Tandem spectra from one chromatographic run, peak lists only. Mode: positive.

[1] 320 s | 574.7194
{"mz": [320.144, 380.262, 394.260, 395.257, 396.244, 412.285, 413.310, 414.280, 415.322, 537.181, 540.299, 545.352, 555.165, 557.171, 558.224],
 "I": [2, 5, 17, 5, 3, 100, 27, 24, 11, 4, 3, 3, 8, 5, 6]}

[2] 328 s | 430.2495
{"mz": [136.114, 150.073, 151.114, 178.120, 233.087, 245.129, 267.220, 269.111, 342.313, 356.203, 369.141, 377.206, 384.186, 385.192, 392.245, 393.007, 394.207, 396.430, 398.242, 399.353, 401.265, 402.272, 410.286, 411.199, 412.271, 413.289, 414.324, 428.277],
 "I": [3, 8, 4, 8, 3, 3, 3, 3, 3, 7, 2, 3, 4, 4, 3, 7, 7, 2, 5, 3, 3, 4, 38, 19, 100, 28, 10, 16]}

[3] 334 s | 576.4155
{"mz": [378.285, 379.281, 380.303, 382.292, 396.339, 397.320, 398.229, 412.292, 413.163, 413.366, 414.327, 415.344, 416.283, 491.116, 500.178, 510.249, 513.462, 516.290, 531.946, 537.084, 540.946, 557.251, 557.907, 558.330, 558.911, 559.273, 559.978, 560.268],
 "I": [55, 14, 6, 5, 16, 5, 4, 6, 6, 4, 100, 24, 4, 3, 3, 3, 3, 3, 4, 3, 3, 11, 3, 50, 4, 23, 5, 12]}

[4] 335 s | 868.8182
{"mz": [378.297, 379.297, 380.293, 396.285, 397.277, 414.329, 415.304, 416.323, 576.375, 578.456, 704.389, 705.394, 706.263, 720.421, 721.377, 722.406, 723.409, 724.428, 830.041, 849.120, 850.510, 851.432, 866.476],
 "I": [39, 7, 2, 12, 3, 28, 8, 10, 2, 3, 6, 6, 2, 7, 3, 100, 49, 55, 2, 4, 38, 14, 35]}

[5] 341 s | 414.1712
{"mz": [145.077, 154.986, 156.053, 166.044, 168.096, 169.070, 182.091, 223.038, 228.935, 236.040, 237.068, 283.122, 327.302, 339.379, 343.268, 378.104, 380.153, 384.269, 394.275, 395.264, 395.981, 396.223, 396.991, 397.260, 397.952, 398.227, 399.160, 412.286],
 "I": [6, 6, 6, 5, 6, 4, 8, 8, 5, 4, 6, 4, 11, 4, 5, 4, 4, 6, 17, 12, 4, 14, 6, 7, 6, 7, 6, 100]}

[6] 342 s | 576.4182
{"mz": [378.287, 380.277, 398.349, 414.292, 415.424, 545.945, 557.204, 558.335, 559.279, 560.356],
 "I": [2, 2, 3, 19, 6, 2, 4, 100, 36, 5]}

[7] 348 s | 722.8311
{"mz": [366.304, 367.263, 380.282, 381.307, 398.325, 399.294, 560.351, 561.351, 562.367],
 "I": [4, 3, 11, 3, 52, 18, 100, 37, 6]}

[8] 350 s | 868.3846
{"mz": [366.298, 380.334, 398.350, 399.346, 400.336, 560.392, 561.361, 706.424, 707.395, 708.425, 722.422, 723.401, 724.378],
 "I": [2, 5, 64, 17, 3, 11, 2, 100, 35, 8, 97, 37, 10]}

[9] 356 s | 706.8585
{"mz": [380.245, 398.301, 399.370, 426.429, 560.341, 561.331, 562.321],
 "I": [3, 39, 5, 2, 100, 33, 7]}

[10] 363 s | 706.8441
{"mz": [366.286, 380.271, 398.335, 399.300, 560.362, 561.364, 562.300],
 "I": [2, 5, 34, 5, 100, 38, 7]}

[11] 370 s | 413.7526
{"mz": [143.146, 155.091, 157.068, 161.065, 169.052, 171.133, 173.110, 181.045, 183.064, 195.078, 204.185, 205.153, 209.059, 232.148, 236.150, 237.126, 251.138, 256.198, 269.122, 382.281, 383.268, 394.280, 395.304, 396.319, 397.266, 412.227],
 "I": [3, 3, 6, 2, 3, 3, 2, 2, 3, 5, 5, 2, 5, 3, 3, 2, 7, 8, 4, 14, 4, 100, 28, 37, 10, 2]}

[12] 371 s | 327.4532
{"mz": [117.147, 141.149, 147.084, 149.055, 158.991, 173.019, 175.116, 185.023, 191.053, 197.063, 198.046, 210.241, 211.991, 241.201, 249.180, 254.054, 279.272, 281.204, 290.182, 291.085, 295.086, 296.116, 308.216, 308.775, 309.186, 310.212],
 "I": [3, 4, 4, 3, 3, 5, 6, 5, 3, 8, 5, 6, 5, 6, 3, 9, 3, 4, 10, 3, 3, 3, 91, 5, 100, 20]}

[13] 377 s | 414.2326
{"mz": [126.141, 166.119, 171.184, 173.095, 251.178, 256.223, 267.152, 269.332, 382.268, 384.360, 394.271, 395.312, 396.307, 397.315, 398.236, 399.273, 412.292],
 "I": [2, 2, 2, 3, 3, 4, 6, 3, 4, 3, 20, 4, 100, 35, 4, 2, 74]}

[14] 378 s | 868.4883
{"mz": [359.151, 380.291, 388.076, 389.126, 398.321, 399.329, 412.360, 414.332, 560.318, 612.082, 706.426, 707.408, 708.391, 720.435, 721.475, 722.430, 723.385, 724.435, 812.242, 813.302, 830.453, 831.033, 847.317, 848.262, 849.203, 850.468, 851.436, 866.467],
 "I": [4, 7, 4, 3, 50, 11, 3, 3, 8, 5, 77, 35, 6, 13, 8, 100, 35, 13, 5, 4, 4, 4, 6, 11, 5, 11, 4, 38]}

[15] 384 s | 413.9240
{"mz": [126.152, 133.079, 150.175, 169.063, 173.064, 211.032, 232.169, 256.970, 267.148, 269.097, 273.064, 325.140, 326.063, 348.888, 349.163, 355.142, 368.053, 371.404, 379.287, 382.269, 384.965, 394.261, 395.014, 395.248, 396.268, 397.291, 398.200, 412.294],
 "I": [4, 6, 6, 5, 3, 5, 8, 6, 5, 6, 4, 3, 6, 6, 8, 6, 4, 5, 3, 7, 5, 57, 8, 14, 100, 46, 8, 22]}

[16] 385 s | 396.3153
{"mz": [126.118, 145.127, 147.053, 149.947, 157.055, 159.057, 162.119, 183.120, 185.085, 253.117, 268.116, 269.160, 281.070, 325.245, 331.247, 336.103, 349.097, 351.140, 353.149, 361.076, 363.231, 376.231, 377.145, 378.204, 379.274, 380.321, 381.268, 388.235],
 "I": [38, 39, 20, 20, 79, 43, 40, 26, 28, 18, 22, 17, 28, 66, 17, 22, 21, 18, 19, 28, 23, 39, 100, 58, 23, 45, 46, 25]}

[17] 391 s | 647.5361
{"mz": [415.270, 472.292, 500.297, 501.350, 506.283, 516.284, 534.246, 557.341, 558.312, 559.340, 575.330, 576.323, 583.350, 585.333, 586.297, 587.263, 601.337, 602.412, 603.297, 604.267, 605.323, 611.307, 612.325, 619.345, 620.336, 629.305, 630.294, 631.280],
 "I": [4, 6, 10, 4, 5, 4, 3, 28, 8, 3, 8, 2, 4, 22, 8, 3, 21, 6, 100, 27, 6, 11, 5, 22, 7, 95, 33, 6]}

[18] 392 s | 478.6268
{"mz": [380.302, 381.302, 382.342, 398.308, 399.310, 400.334, 436.000],
 "I": [100, 32, 4, 58, 17, 3, 3]}

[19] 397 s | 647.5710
{"mz": [387.221, 462.260, 472.314, 500.377, 501.313, 506.229, 534.201, 557.269, 558.318, 559.321, 575.243, 576.274, 583.290, 585.271, 586.310, 601.304, 602.266, 603.272, 604.257, 605.232, 611.301, 612.374, 619.341, 620.259, 628.222, 629.293, 630.264, 631.284],
 "I": [4, 3, 4, 6, 3, 5, 2, 28, 13, 4, 7, 3, 6, 14, 4, 21, 5, 100, 38, 4, 13, 6, 16, 4, 4, 92, 35, 9]}

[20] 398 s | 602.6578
{"mz": [171.119, 326.209, 337.137, 366.275, 367.289, 380.302, 381.356, 383.397, 391.282, 398.283, 399.257, 400.271, 414.335, 419.366, 469.002, 529.304, 532.209, 542.361, 543.314, 544.233, 545.084, 568.959, 572.836, 583.114, 584.224, 585.266, 586.216, 591.991],
 "I": [3, 2, 5, 6, 3, 33, 9, 3, 2, 100, 23, 3, 3, 2, 2, 3, 3, 82, 14, 7, 5, 3, 4, 2, 4, 6, 14, 2]}

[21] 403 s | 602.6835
{"mz": [313.042, 315.130, 317.102, 353.077, 380.302, 381.351, 398.340, 399.318, 457.301, 464.366, 483.229, 532.929, 542.355, 543.362, 544.205, 555.145, 557.157, 560.305, 563.169, 564.989, 567.143, 568.151, 570.197, 583.229, 584.171, 585.303, 586.181, 592.054],
 "I": [9, 6, 9, 5, 31, 9, 100, 36, 8, 5, 8, 6, 73, 26, 7, 9, 5, 12, 7, 8, 34, 12, 5, 20, 23, 34, 18, 7]}

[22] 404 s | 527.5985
{"mz": [271.108, 273.103, 277.159, 285.077, 295.144, 307.191, 337.204, 349.269, 353.220, 355.134, 356.151, 357.114, 367.165, 368.176, 421.252, 439.176, 440.113, 441.237, 457.232, 458.206, 459.267, 491.291, 507.295, 508.335, 509.255, 510.228, 511.159, 517.777],
 "I": [7, 10, 3, 4, 3, 3, 11, 5, 8, 55, 11, 3, 22, 5, 3, 19, 3, 5, 77, 16, 12, 2, 3, 4, 100, 41, 5, 3]}

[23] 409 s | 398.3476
{"mz": [121.133, 129.065, 140.974, 143.019, 145.111, 147.162, 150.108, 156.968, 157.193, 159.092, 166.051, 173.134, 183.092, 184.051, 185.120, 197.081, 211.174, 224.154, 253.128, 270.147, 325.178, 327.249, 342.334, 380.317, 382.199, 383.288, 384.337, 396.329],
 "I": [15, 14, 12, 8, 10, 9, 12, 24, 11, 26, 24, 24, 10, 18, 10, 13, 36, 11, 55, 10, 12, 68, 12, 9, 47, 27, 9, 100]}

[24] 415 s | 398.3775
{"mz": [119.044, 128.131, 131.067, 133.055, 142.083, 143.071, 145.112, 147.082, 157.087, 164.133, 165.994, 171.073, 183.103, 185.180, 197.142, 211.171, 212.081, 225.194, 253.139, 327.225, 328.195, 340.231, 368.347, 380.207, 381.262, 382.258, 383.247, 396.284],
 "I": [8, 8, 10, 13, 11, 20, 8, 10, 24, 5, 7, 18, 12, 5, 11, 5, 7, 9, 26, 63, 5, 5, 8, 5, 5, 12, 23, 100]}

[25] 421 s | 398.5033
{"mz": [126.089, 128.028, 129.020, 142.003, 143.050, 145.100, 147.090, 157.058, 159.089, 166.087, 171.018, 183.038, 188.174, 197.102, 206.225, 211.249, 213.086, 225.207, 253.197, 256.999, 271.216, 297.891, 327.248, 379.264, 381.289, 382.286, 383.257, 396.255],
 "I": [21, 13, 12, 9, 12, 9, 20, 47, 11, 11, 32, 22, 10, 12, 9, 8, 11, 9, 73, 9, 8, 8, 49, 23, 8, 50, 23, 100]}

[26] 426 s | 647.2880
{"mz": [352.142, 379.143, 395.133, 472.280, 500.324, 506.222, 516.265, 528.279, 557.272, 558.310, 575.206, 576.160, 583.202, 585.266, 586.203, 601.311, 602.305, 603.277, 604.258, 605.288, 611.312, 612.233, 613.224, 619.321, 620.361, 629.256, 630.274, 631.332],
 "I": [4, 3, 4, 4, 9, 4, 3, 3, 27, 9, 5, 3, 6, 11, 5, 17, 5, 100, 36, 7, 10, 4, 3, 12, 4, 66, 33, 7]}

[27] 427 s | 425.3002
{"mz": [177.121, 245.092, 249.072, 259.106, 267.131, 283.139, 284.093, 285.138, 291.199, 293.152, 319.199, 321.123, 323.125, 337.157, 353.198, 363.252, 365.247, 379.210, 387.250, 388.323, 389.290, 390.325, 395.249, 396.274, 405.267, 406.246, 407.242, 408.208],
 "I": [6, 6, 6, 8, 6, 17, 7, 6, 6, 6, 8, 6, 9, 10, 12, 8, 8, 6, 14, 8, 26, 10, 12, 9, 68, 34, 100, 25]}

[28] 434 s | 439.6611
{"mz": [229.108, 259.149, 265.065, 305.117, 307.174, 309.224, 323.148, 327.176, 335.165, 337.208, 339.251, 351.241, 353.232, 369.235, 377.256, 379.207, 385.202, 387.273, 393.229, 394.209, 395.252, 403.230, 404.250, 405.279, 420.253, 421.234, 422.225, 423.235],
 "I": [11, 10, 12, 11, 17, 15, 17, 11, 20, 11, 11, 10, 13, 10, 14, 14, 16, 21, 21, 11, 19, 45, 11, 51, 21, 100, 62, 97]}

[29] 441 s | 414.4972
{"mz": [136.071, 150.106, 151.185, 157.084, 159.053, 162.144, 162.866, 172.133, 176.220, 204.175, 205.147, 271.094, 295.220, 296.111, 312.991, 326.240, 354.276, 355.152, 361.149, 368.273, 369.294, 382.226, 383.218, 395.187, 395.375, 396.269, 397.257, 398.238],
 "I": [4, 80, 24, 6, 4, 4, 4, 6, 5, 65, 22, 5, 4, 8, 4, 8, 6, 4, 4, 4, 5, 48, 17, 11, 7, 100, 34, 15]}

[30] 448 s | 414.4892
{"mz": [145.077, 148.105, 149.053, 150.106, 151.077, 161.080, 176.116, 178.108, 189.071, 204.163, 205.201, 232.133, 233.107, 253.153, 269.164, 282.164, 312.240, 368.239, 373.241, 377.253, 378.240, 379.202, 382.304, 383.153, 395.237, 396.245, 397.287, 398.300],
 "I": [4, 5, 6, 61, 5, 6, 27, 4, 8, 37, 6, 15, 5, 7, 8, 5, 6, 9, 5, 8, 8, 4, 40, 12, 53, 100, 31, 10]}

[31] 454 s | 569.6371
{"mz": [353.152, 354.249, 509.282, 510.270, 511.225, 552.292],
 "I": [12, 2, 100, 27, 6, 2]}

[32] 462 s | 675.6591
{"mz": [528.308, 529.344, 534.202, 544.210, 585.311, 586.292, 587.315, 603.372, 604.323, 613.308, 614.302, 629.394, 630.349, 631.305, 632.285, 633.344, 639.326, 647.432, 648.353, 657.331, 658.292, 659.344],
 "I": [7, 3, 3, 3, 17, 5, 3, 6, 3, 14, 3, 11, 10, 100, 31, 6, 8, 11, 4, 71, 21, 4]}

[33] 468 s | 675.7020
{"mz": [415.258, 528.403, 534.336, 544.258, 545.247, 562.288, 569.318, 585.288, 586.279, 587.334, 603.355, 604.391, 611.364, 613.299, 614.320, 629.335, 629.523, 630.384, 631.330, 632.341, 633.317, 639.276, 640.278, 647.345, 648.344, 657.340, 658.320, 659.406],
 "I": [4, 8, 4, 3, 3, 2, 2, 22, 10, 5, 9, 2, 4, 18, 7, 12, 2, 11, 100, 31, 4, 7, 5, 16, 6, 61, 32, 9]}

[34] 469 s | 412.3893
{"mz": [180.029, 181.011, 231.150, 255.059, 256.089, 312.109, 392.200, 393.263, 394.170, 395.117],
 "I": [100, 9, 2, 41, 4, 3, 3, 3, 20, 3]}

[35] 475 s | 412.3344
{"mz": [180.027, 181.036, 199.102, 223.094, 227.139, 233.109, 249.055, 251.065, 255.112, 256.152, 266.031, 269.170, 270.161, 277.163, 287.105, 295.174, 305.143, 333.226, 341.086, 357.169, 370.272, 374.348, 375.158, 392.296, 393.231, 394.161, 395.240, 396.231],
 "I": [100, 8, 2, 2, 3, 4, 6, 3, 21, 4, 2, 21, 5, 5, 3, 4, 2, 3, 4, 3, 7, 3, 4, 24, 60, 18, 6, 2]}

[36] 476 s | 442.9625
{"mz": [165.123, 215.142, 243.140, 261.167, 267.132, 269.082, 285.167, 303.167, 315.112, 325.156, 337.195, 341.201, 343.267, 344.218, 379.349, 387.231, 395.226, 397.304, 398.308, 405.279, 406.137, 407.270, 408.195, 413.358, 423.296, 424.278, 425.283, 426.253],
 "I": [4, 3, 3, 6, 8, 6, 12, 6, 3, 5, 3, 5, 3, 3, 6, 4, 5, 13, 5, 15, 3, 24, 6, 6, 42, 14, 100, 29]}

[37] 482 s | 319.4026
{"mz": [187.090, 189.077, 203.022, 205.070, 215.104, 217.079, 231.044, 232.034, 249.003, 255.128, 256.101, 257.127, 265.088, 267.048, 268.026, 283.083, 284.094, 301.104, 302.095],
 "I": [3, 3, 4, 5, 2, 8, 36, 6, 11, 7, 2, 10, 8, 17, 3, 96, 19, 100, 22]}

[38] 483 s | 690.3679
{"mz": [341.097, 342.105, 355.025, 371.213, 372.053, 373.025, 374.028, 584.118, 602.094, 628.089, 629.123, 630.110, 636.142, 637.165, 646.106, 647.148, 649.097, 654.067, 655.138, 656.036, 670.182, 671.163, 672.137, 673.137, 674.127],
 "I": [25, 9, 5, 6, 8, 29, 5, 3, 6, 5, 3, 4, 3, 2, 4, 2, 2, 21, 15, 2, 5, 2, 100, 31, 7]}

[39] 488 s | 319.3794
{"mz": [187.067, 203.141, 205.010, 215.068, 217.079, 230.995, 232.074, 233.086, 249.006, 255.120, 257.120, 265.088, 266.076, 266.987, 275.117, 283.088, 284.133, 299.140, 301.065, 302.112],
 "I": [5, 2, 5, 5, 11, 28, 5, 3, 11, 5, 10, 9, 3, 16, 2, 92, 7, 2, 100, 7]}

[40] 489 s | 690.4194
{"mz": [353.996, 372.038, 373.055, 373.997, 390.114, 437.078, 602.105, 617.202, 627.320, 628.022, 630.433, 643.199, 644.199, 645.300, 646.223, 647.181, 653.331, 654.096, 655.107, 661.154, 670.049, 670.308, 671.214, 671.454, 672.105, 673.115, 674.134, 688.322],
 "I": [4, 11, 20, 6, 4, 4, 13, 3, 4, 4, 5, 5, 6, 16, 4, 3, 5, 21, 11, 6, 7, 5, 12, 4, 100, 35, 11, 28]}

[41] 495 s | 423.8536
{"mz": [165.080, 209.085, 215.191, 243.125, 261.143, 277.100, 289.151, 295.070, 307.202, 317.252, 323.154, 325.181, 335.179, 353.193, 361.260, 362.151, 369.164, 377.293, 378.298, 379.290, 380.274, 387.251, 388.246, 389.268, 404.199, 405.244, 406.253, 407.283],
 "I": [17, 7, 7, 10, 12, 9, 9, 13, 21, 9, 17, 24, 16, 12, 7, 7, 13, 23, 16, 25, 8, 21, 7, 15, 12, 100, 27, 49]}

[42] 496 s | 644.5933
{"mz": [319.065, 393.233, 394.225, 410.298, 417.239, 419.258, 420.240, 425.336, 437.305, 477.257, 478.248, 479.266, 480.312, 539.196, 582.264, 583.266, 584.218, 585.239, 586.268, 590.271, 607.219, 608.231, 609.231, 624.378, 625.234, 626.267, 627.219, 628.298],
 "I": [8, 47, 8, 11, 13, 74, 11, 11, 11, 84, 62, 100, 20, 9, 13, 15, 24, 23, 8, 14, 13, 17, 11, 14, 33, 41, 29, 16]}

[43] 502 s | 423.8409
{"mz": [165.134, 189.060, 213.154, 215.117, 237.130, 243.135, 247.142, 249.074, 261.147, 265.058, 289.177, 291.200, 293.094, 309.165, 325.221, 335.179, 337.240, 339.119, 353.228, 377.283, 379.243, 387.264, 388.109, 389.354, 404.139, 405.253, 406.269, 407.270],
 "I": [10, 8, 8, 9, 9, 11, 8, 9, 9, 8, 8, 7, 8, 9, 26, 8, 14, 7, 11, 14, 27, 27, 13, 19, 8, 100, 43, 80]}

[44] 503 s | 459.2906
{"mz": [245.138, 255.184, 301.126, 315.208, 333.177, 335.200, 353.128, 357.241, 359.183, 369.204, 395.240, 403.390, 404.219, 405.261, 406.245, 411.264, 413.291, 421.216, 422.229, 423.275, 424.260, 426.285, 427.337, 429.256, 439.252, 440.270, 441.233, 442.221],
 "I": [5, 3, 4, 7, 3, 5, 3, 6, 6, 3, 4, 3, 3, 7, 3, 7, 5, 13, 9, 40, 13, 22, 10, 4, 54, 28, 100, 24]}

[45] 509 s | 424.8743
{"mz": [251.133, 265.158, 267.181, 269.096, 277.202, 281.247, 283.151, 295.165, 309.110, 319.200, 321.152, 323.193, 335.073, 337.190, 355.178, 363.240, 365.199, 371.268, 377.305, 379.238, 387.264, 389.244, 395.237, 398.280, 405.241, 406.249, 407.247, 408.249],
 "I": [7, 9, 6, 8, 6, 7, 13, 8, 7, 8, 6, 7, 7, 9, 6, 14, 9, 7, 11, 9, 16, 38, 9, 17, 86, 27, 100, 19]}

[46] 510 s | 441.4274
{"mz": [259.173, 260.228, 265.169, 267.138, 281.143, 299.141, 313.167, 317.197, 335.173, 341.163, 353.180, 369.123, 371.162, 380.323, 381.286, 387.246, 395.236, 396.257, 403.235, 404.243, 405.258, 406.266, 407.212, 421.234, 422.262, 423.262, 424.249, 425.291],
 "I": [4, 5, 6, 5, 5, 6, 4, 7, 6, 5, 8, 6, 7, 30, 13, 11, 12, 6, 8, 8, 27, 10, 6, 25, 22, 100, 25, 35]}

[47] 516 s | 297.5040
{"mz": [105.123, 107.102, 109.147, 110.984, 121.096, 123.098, 125.061, 133.119, 135.103, 137.110, 141.062, 145.959, 149.042, 154.978, 163.086, 167.011, 173.090, 181.088, 182.974, 184.052, 191.107, 219.147, 223.073, 237.182, 265.209, 278.118, 279.155, 279.835],
 "I": [26, 18, 26, 17, 66, 48, 43, 37, 40, 29, 37, 17, 90, 18, 28, 21, 29, 40, 15, 100, 20, 13, 22, 38, 13, 17, 29, 14]}

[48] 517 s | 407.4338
{"mz": [209.125, 211.152, 215.054, 227.102, 237.113, 243.066, 249.155, 263.079, 265.094, 273.143, 275.160, 293.083, 305.154, 307.109, 318.165, 319.136, 320.156, 323.202, 336.113, 337.160, 338.216, 347.220, 371.214, 379.324, 380.355, 388.211, 389.228, 390.243],
 "I": [4, 4, 6, 4, 4, 3, 5, 6, 5, 4, 5, 5, 7, 9, 4, 16, 4, 5, 4, 13, 4, 8, 13, 9, 3, 15, 100, 27]}

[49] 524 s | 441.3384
{"mz": [227.096, 231.170, 275.166, 276.137, 285.131, 299.084, 303.125, 315.257, 317.133, 321.116, 331.218, 345.162, 369.240, 377.211, 379.281, 387.259, 388.248, 395.242, 397.250, 399.281, 403.285, 405.286, 406.239, 421.239, 422.230, 423.278, 424.305, 425.278],
 "I": [7, 7, 32, 7, 14, 6, 11, 13, 10, 7, 10, 9, 25, 7, 8, 88, 21, 7, 15, 7, 10, 100, 14, 37, 23, 56, 27, 8]}

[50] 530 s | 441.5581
{"mz": [145.098, 229.157, 249.139, 277.156, 295.080, 299.196, 313.235, 315.251, 323.159, 337.175, 341.256, 353.195, 355.200, 363.173, 371.200, 381.256, 387.236, 389.216, 395.270, 397.257, 405.307, 406.326, 407.286, 413.258, 422.311, 423.229, 424.258, 425.263],
 "I": [5, 4, 4, 4, 4, 6, 5, 13, 7, 7, 6, 7, 6, 4, 6, 7, 11, 7, 13, 7, 34, 11, 41, 5, 16, 79, 31, 100]}

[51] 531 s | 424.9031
{"mz": [229.232, 243.165, 283.176, 289.217, 299.113, 300.161, 317.157, 319.216, 323.163, 335.149, 336.190, 337.216, 347.254, 353.149, 377.194, 378.237, 379.229, 381.251, 387.240, 388.233, 389.257, 390.256, 395.223, 397.313, 405.245, 406.242, 407.268, 408.311],
 "I": [8, 8, 6, 7, 9, 7, 13, 6, 6, 13, 9, 9, 7, 9, 12, 8, 9, 8, 23, 9, 32, 12, 7, 7, 83, 44, 100, 25]}

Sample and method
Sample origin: Fungi
Acquired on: amaZon X
Preparation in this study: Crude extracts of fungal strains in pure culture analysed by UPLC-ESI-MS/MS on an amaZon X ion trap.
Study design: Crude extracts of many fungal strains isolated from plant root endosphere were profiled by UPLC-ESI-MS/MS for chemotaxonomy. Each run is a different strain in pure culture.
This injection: method: UPLC-ESI-MS/MS, amaZon X; setting: root endosphere isolate; material: crude extract of pure fungal culture
Title: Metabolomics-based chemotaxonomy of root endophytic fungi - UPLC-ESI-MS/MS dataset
